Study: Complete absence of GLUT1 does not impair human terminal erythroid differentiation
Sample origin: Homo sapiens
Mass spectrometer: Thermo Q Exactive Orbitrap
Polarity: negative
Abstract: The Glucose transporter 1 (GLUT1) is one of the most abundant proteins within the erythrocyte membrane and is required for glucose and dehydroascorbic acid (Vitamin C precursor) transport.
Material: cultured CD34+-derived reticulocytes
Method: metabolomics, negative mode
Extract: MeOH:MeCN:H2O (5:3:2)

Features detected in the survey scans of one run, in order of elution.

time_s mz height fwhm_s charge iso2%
101 210.0765 9.9e3 2 - -
101 165.0182 8.7e3 4 - -
101 74.0231 8.3e3 2 - -
101 271.0701 7.2e3 3 - -
101 273.1343 6.4e3 5 - -
101 349.0780 4.9e3 3 - -
101 142.0650 3.7e3 2 - -
101 162.9300 3.1e3 3 - -
101 198.0400 3.0e3 3 - -
102 238.0717 6.6e4 2 - -
102 215.1282 4.8e4 4 - -
102 189.1123 2.9e4 2 - -
102 518.2177 2.4e4 2 - -
102 317.1143 2.1e4 2 - -
102 243.1236 1.9e4 3 - -
102 273.1244 1.8e4 3 - -
102 241.1076 1.6e4 3 - -
102 227.0921 1.5e4 2 - -
102 200.1285 1.5e4 2 - -
102 153.0909 1.1e4 16 - -
102 287.1499 8.7e3 4 - -
102 215.0919 6.6e3 5 - -
102 138.0547 5.1e3 4 - -
102 257.1028 4.9e3 3 - -
102 271.1185 4.2e3 3 - -
102 173.9968 3.4e3 7 - -
102 123.0801 2.6e3 2 - -
102 182.0085 5.6e4 3 - -
102 159.1015 4.9e4 4 1 -
102 306.0764 4.6e4 3 1 -
102 231.1233 4.3e4 2 - -
102 183.1017 3.5e4 4 - -
102 225.1128 2.9e4 3 - -
102 213.1127 1.7e4 4 - -
102 255.1138 1.3e4 3 - -
102 195.1019 1.3e4 4 - -
102 165.0910 8.5e3 3 - -
102 362.1722 8.4e3 2 - -
102 271.1551 7.7e3 6 - -
102 328.0585 4.6e3 3 - -
102 258.1709 4.1e3 2 - -
103 212.9786 7.0e4 2 - -
103 164.0706 6.7e4 3 - -
103 167.0191 6.3e4 3 - -
103 333.0914 5.1e4 2 - -
103 183.0038 4.6e4 2 - -
103 188.0094 2.2e4 2 - -
103 179.0704 2.2e4 3 - -
103 177.0911 2.1e4 2 - -
103 237.1127 1.7e4 4 - -
103 166.0498 1.2e4 3 - -
103 165.0546 1.1e4 4 - -
103 185.0810 1.0e4 17 - -
103 238.9124 8.7e3 6 - -
103 229.1345 8.7e3 2 - -
103 329.1143 8.2e3 3 - -
103 149.9357 3.5e3 8 - -
103 162.9539 3.3e3 13 - -
103 211.0970 5.9e4 3 1 -
103 229.1440 4.9e4 3 - -
103 130.9823 4.6e4 14 - -
103 191.1069 4.5e4 3 - -
103 193.0990 2.3e4 2 - -
103 127.1114 2.3e4 3 - -
103 163.1117 2.0e4 2 - -
103 168.1019 1.7e4 2 - -
103 301.1656 1.4e4 3 - -
103 257.1393 1.3e4 6 - -
103 255.1234 1.2e4 4 - -
103 223.0966 1.1e4 2 - -
103 162.9333 9.9e3 12 - -
103 283.1550 9.2e3 4 - -
103 195.0656 8.6e3 3 - -
103 281.1393 7.5e3 4 - -
103 139.1115 7.1e3 5 - -
103 345.1093 6.5e3 2 - -
103 285.1707 6.4e3 4 - -
103 217.1439 6.0e3 6 - -
103 148.9175 6.0e3 12 - -
103 208.9393 5.7e3 14 - -
103 207.1017 5.4e3 3 - -
103 150.9877 5.2e3 7 - -
103 99.0800 5.1e3 3 - -
103 151.0753 4.5e3 6 - -
103 181.1225 4.1e3 5 - -
103 164.9616 3.8e3 5 - -
104 197.0196 6.3e4 2 - -
104 227.1284 4.6e4 3 - -
104 149.0596 2.6e4 2 - -
104 127.0750 1.6e4 3 - -
104 269.1393 1.5e4 5 - -
104 193.0863 1.3e4 4 - -
104 335.1013 1.3e4 3 - -
104 146.9221 1.2e4 12 - -
104 101.0592 1.0e4 14 - -
104 207.1384 9.7e3 4 - -
104 307.1552 9.3e3 3 - -
104 192.9281 9.2e3 12 - -
104 125.0594 5.9e3 11 - -
104 231.1597 5.3e3 6 - -
104 165.1274 5.2e3 2 - -
104 146.9958 5.1e3 12 - -
104 82.0395 5.1e3 11 - -
104 175.9677 4.6e3 6 - -
104 311.1497 4.4e3 5 - -
104 87.0436 4.3e3 7 - -
104 110.0233 4.0e3 6 - -
104 343.1763 3.3e3 3 - -
104 228.1600 6.7e4 2 - -
104 187.1330 6.0e4 4 - -
104 253.1443 5.6e4 3 1 -
104 115.9192 5.5e4 16 - -
104 225.0072 3.9e4 4 - -
104 309.1707 3.3e4 4 1 -
104 239.1285 2.7e4 3 - -
104 315.1814 2.4e4 2 - -
104 325.1656 2.4e4 4 - -
104 224.0923 2.3e4 2 - -
104 247.1369 2.2e4 2 - -
104 160.9379 2.1e4 24 - -
104 208.9603 1.7e4 16 - -
104 209.1177 1.6e4 3 - -
104 195.1382 1.5e4 2 - -
104 199.0968 1.5e4 6 - -
104 157.0678 1.4e4 5 - -
104 206.9438 1.3e4 15 - -
104 224.0560 1.3e4 2 - -
104 222.9761 1.1e4 12 - -
104 144.9222 8.2e3 13 - -
104 159.9380 7.2e3 9 - -
104 162.9640 7.1e3 10 - -
104 129.0029 6.8e3 19 - -
104 299.1864 6.1e3 3 - -
104 141.1272 5.8e3 4 - -
104 746.1380 5.1e3 11 - -
104 176.9693 4.3e3 12 - -
104 94.0283 3.9e3 7 - -
104 84.0268 3.8e3 27 - -
104 153.0545 3.6e3 6 - -
104 163.0389 3.2e3 7 - -
104 157.0495 3.1e3 6 - -
105 243.1598 6.5e4 2 - -
105 225.1491 4.1e4 3 - -
105 226.9940 2.7e4 2 - -
105 526.2223 2.4e4 2 - -
105 197.1176 2.3e4 5 - -
105 76.9683 1.7e4 4 - -
105 159.9781 1.3e4 12 - -
105 297.1705 1.1e4 4 - -
105 197.1538 1.0e4 5 - -
105 259.1548 1.0e4 5 - -
105 265.1434 9.8e3 4 - -
105 164.9262 8.7e3 9 - -
105 226.9655 8.2e3 11 - -
105 148.9485 8.1e3 8 - -
105 161.0628 5.8e3 4 - -
105 163.9514 5.0e3 7 - -
105 254.9970 4.5e3 12 - -
105 177.9671 4.2e3 4 - -
105 277.1443 4.0e4 2 - -
105 248.0796 3.3e4 2 - -
105 295.1547 1.2e4 3 - -
105 240.9814 9.9e3 13 - -
105 169.0648 7.0e3 26 - -
105 389.0557 6.3e3 4 - -
105 251.1649 6.0e3 3 - -
105 263.1649 5.9e3 3 - -
105 183.1381 5.4e3 5 - -
105 191.9454 3.6e3 4 - -
105 175.9584 3.6e3 10 - -
106 201.1124 5.6e4 2 - -
106 237.1493 4.6e4 2 - -
106 267.1236 4.6e4 2 - -
106 211.1333 3.6e4 4 - -
106 163.0753 2.8e4 3 - -
106 279.1600 2.5e4 3 - -
106 162.9670 1.7e4 8 - -
106 223.1336 1.3e4 4 - -
106 96.9586 1.2e4 12 - -
106 261.1529 1.0e4 3 - -
106 155.1430 8.0e3 3 - -
106 108.0440 7.7e3 3 - -
106 285.1341 6.6e3 7 - -
106 201.1488 4.4e4 3 - -
106 209.1540 3.8e4 2 - -
106 261.0594 2.5e4 6 - -
106 185.0598 2.2e4 20 - -
106 180.9720 2.0e4 9 - -
106 175.0786 1.8e4 6 - -
106 92.9998 1.5e4 10 - -
106 218.9492 1.1e4 7 - -
106 95.0235 1.0e4 14 - -
106 177.0943 6.1e3 3 - -
106 134.9565 6.0e3 5 - -
106 74.9603 5.6e3 9 - -
106 206.8971 5.6e3 10 - -
106 139.0751 5.6e3 6 - -
106 323.0300 5.3e3 5 - -
106 190.9541 5.0e3 4 - -
106 355.0182 4.4e3 3 - -
107 300.0433 5.5e4 4 1 -
107 307.0525 3.7e4 7 1 -
107 353.0317 3.5e4 4 1 40
107 251.1286 2.7e4 2 - -
107 297.1342 2.2e4 2 - -
107 311.1865 2.1e4 3 - -
107 249.1530 1.8e4 2 - -
107 275.1686 1.2e4 4 - -
107 375.0524 1.2e4 6 - -
107 257.1754 1.0e4 5 - -
107 329.0467 9.1e3 6 - -
107 232.9242 8.3e3 11 - -
107 380.0505 7.4e3 5 - -
107 232.9652 7.2e3 7 - -
107 521.0826 6.5e3 11 - -
107 248.9599 6.4e3 9 - -
107 321.0258 6.3e3 3 - -
107 389.0137 5.9e3 3 - -
107 435.0197 5.6e3 3 - -
107 256.9591 5.6e3 8 - -
107 277.0338 5.4e3 4 - -
107 271.1913 4.8e3 5 - -
107 145.0314 4.7e3 10 - -
107 168.0292 4.5e3 2 - -
107 342.0008 4.1e3 2 - -
107 583.3600 6.0e4 2 1 -
107 367.0316 4.0e4 6 1 -
107 301.0408 3.6e4 6 - -
107 222.0654 1.2e4 5 - -
107 375.0402 1.1e4 7 - -
107 363.0605 9.2e3 4 - -
107 146.9818 8.4e3 9 - -
107 596.1211 5.8e3 13 - -
107 426.9984 4.7e3 2 - -
107 639.1276 4.5e3 21 - -
108 177.0910 4.8e4 3 - -
108 141.0908 2.7e4 5 - -
108 377.0215 2.0e4 5 - -
108 194.9878 1.6e4 8 - -
108 163.0785 1.4e4 6 - -
108 197.0784 1.3e4 3 - -
108 321.0682 9.3e3 7 - -
108 503.1081 8.2e3 5 - -
108 164.0342 8.0e3 5 - -
108 357.0031 7.6e3 5 - -
108 243.0711 6.4e3 3 - -
108 130.9562 4.7e3 7 - -
108 101.9793 4.4e3 8 - -
108 409.1709 4.2e3 3 - -
108 87.0184 4.2e3 6 - -
108 94.9790 6.8e4 12 - -
108 286.0828 6.5e4 6 1 -
108 128.9581 5.3e4 10 - -
108 264.1579 4.4e4 2 - -
108 289.1057 3.8e4 1 - -
108 146.0235 3.8e4 11 - -
108 321.0806 3.4e4 6 1 -
108 87.0072 3.3e4 14 - -
108 447.1340 3.2e4 2 - -
108 101.0229 3.0e4 14 - -
108 143.0700 2.9e4 17 - -
108 84.9891 2.9e4 12 - -
108 281.1756 2.8e4 2 - -
108 92.9264 2.7e4 10 - -
108 183.0441 2.6e4 25 - -
108 76.9686 2.5e4 6 - -
108 276.0537 2.5e4 5 1 32
108 75.0071 2.2e4 14 - -
108 297.0362 2.2e4 6 - -
108 94.9235 2.0e4 9 - -
108 104.9523 1.8e4 9 - -
108 381.0472 1.4e4 6 - -
108 302.0731 1.3e4 6 - -
108 121.9426 1.3e4 10 - -
108 195.0442 1.3e4 14 - -
108 300.0992 1.3e4 5 - -
108 103.0385 1.1e4 15 - -
108 359.0109 1.0e4 5 - -
108 109.0392 9.9e3 9 - -
108 179.0551 9.6e3 13 - -
108 259.0737 8.5e3 4 - -
108 215.0321 8.0e3 9 - -
108 111.0185 7.9e3 19 - -
108 238.0950 7.4e3 9 - -
108 152.9668 7.4e3 7 - -
108 289.1842 7.2e3 4 - -
108 159.0651 7.1e3 16 - -
108 324.0550 7.0e3 6 - -
108 72.0075 7.0e3 17 - -
108 171.0264 6.5e3 7 - -
108 322.0691 5.7e3 6 - -
108 343.0623 5.7e3 3 - -
108 94.0282 5.0e3 2 - -
108 271.2278 4.3e3 5 - -
109 368.9764 7.3e4 1 - -
109 310.1635 6.7e4 2 - -
109 194.9049 5.8e4 11 - -
109 161.0991 5.2e4 11 1 -
109 339.0027 4.9e4 6 1 27
109 135.0438 4.0e4 4 - -
109 215.1102 4.0e4 3 - -
109 554.3462 3.1e4 5 1 -
109 300.1346 2.9e4 2 - -
109 261.1161 2.7e4 3 - -
109 172.9568 2.5e4 13 - -
109 162.0185 2.1e4 14 - -
109 227.2011 2.1e4 13 - -
109 157.0106 2.0e4 10 - -
109 324.1791 2.0e4 2 - -
109 267.1602 2.0e4 5 - -
109 198.0633 1.9e4 21 - -
109 297.0649 1.9e4 6 - -
109 171.1379 1.9e4 15 - -
109 376.2256 1.6e4 6 - -
109 530.3014 1.6e4 5 - -
109 326.1374 1.4e4 2 - -
109 608.3183 1.4e4 5 - -
109 137.0231 1.3e4 16 - -
109 744.1401 1.2e4 51 - -
109 117.0542 1.0e4 14 - -
109 487.1482 8.8e3 4 - -
109 323.0389 8.7e3 6 - -
109 118.9681 8.7e3 7 - -
109 241.1805 8.7e3 12 - -
109 329.1087 8.4e3 5 - -
109 118.0284 7.8e3 12 - -
109 309.0495 7.3e3 6 - -
109 173.0808 7.2e3 25 - -
109 174.0008 7.0e3 10 - -
109 163.0389 6.7e3 6 - -
109 85.0279 6.4e3 15 - -
109 209.0037 6.3e3 6 - -
109 156.9199 6.3e3 10 - -
109 337.0546 5.9e3 3 - -
109 319.0944 5.2e3 3 - -
109 171.0652 4.8e3 12 - -
109 142.9739 2.8e4 8 - -
109 226.1808 2.2e4 1 - -
109 199.1695 1.8e4 15 - -
109 343.1298 9.6e3 3 - -
109 480.3093 9.1e3 6 - -
109 118.9293 8.2e3 7 - -
109 389.0679 7.7e3 5 - -
109 128.0033 7.4e3 7 - -
109 279.0481 6.8e3 5 - -
109 196.9460 5.6e3 5 - -
109 425.1315 5.2e3 3 - -
109 138.9091 5.1e3 15 - -
109 95.9786 4.4e3 6 - -
110 141.0156 5.0e4 9 - -
110 329.2332 3.6e4 2 - -
110 435.2023 3.1e4 2 - -
110 213.0550 1.9e4 2 - -
110 743.1394 1.5e4 56 - -
110 461.1158 1.5e4 16 1 -
110 212.0451 1.2e4 2 - -
110 154.9461 1.0e4 12 - -
110 122.0233 9.5e3 14 - -
110 297.1195 7.2e3 8 - -
110 557.3200 7.2e3 5 - -
110 595.0999 5.9e3 25 - -
110 683.1722 4.7e3 5 - -
110 612.2604 4.6e3 2 - -
110 253.0929 2.8e4 8 - -
110 150.0079 2.1e4 2 - -
110 184.9150 1.5e4 9 - -
110 74.9893 1.3e4 4 - -
110 156.9896 8.1e3 11 - -
110 622.3345 6.6e3 4 - -
110 347.0461 6.4e3 7 - -
110 251.1126 6.1e3 8 - -
110 198.9308 5.9e3 4 - -
110 331.1762 5.3e3 2 - -
111 102.9553 5.8e4 9 - -
111 221.1213 5.7e4 3 - -
111 225.0071 5.5e4 3 - -
111 299.0264 4.4e4 3 - -
111 129.9744 3.3e4 10 - -
111 261.0253 3.0e4 11 - -
111 242.0375 2.8e4 3 - -
111 243.0354 2.8e4 3 - -
111 91.0204 2.8e4 11 - -
111 115.0386 2.6e4 15 - -
111 116.9710 2.5e4 8 - -
111 174.8861 1.5e4 10 - -
111 131.0699 1.4e4 16 - -
111 595.1211 1.4e4 20 - -
111 349.2039 1.3e4 8 - -
111 359.0655 1.1e4 8 - -
111 195.9049 1.1e4 9 - -
111 118.9313 1.0e4 17 - -
111 446.2286 9.8e3 5 - -
111 162.9670 8.8e3 4 - -
111 185.1537 8.6e3 14 - -
111 100.0025 8.1e3 10 - -
111 88.0024 7.8e3 9 - -
111 262.9759 7.7e3 9 - -
111 256.8461 7.2e3 7 - -
111 134.0234 6.4e3 4 - -
111 351.0720 5.6e3 3 - -
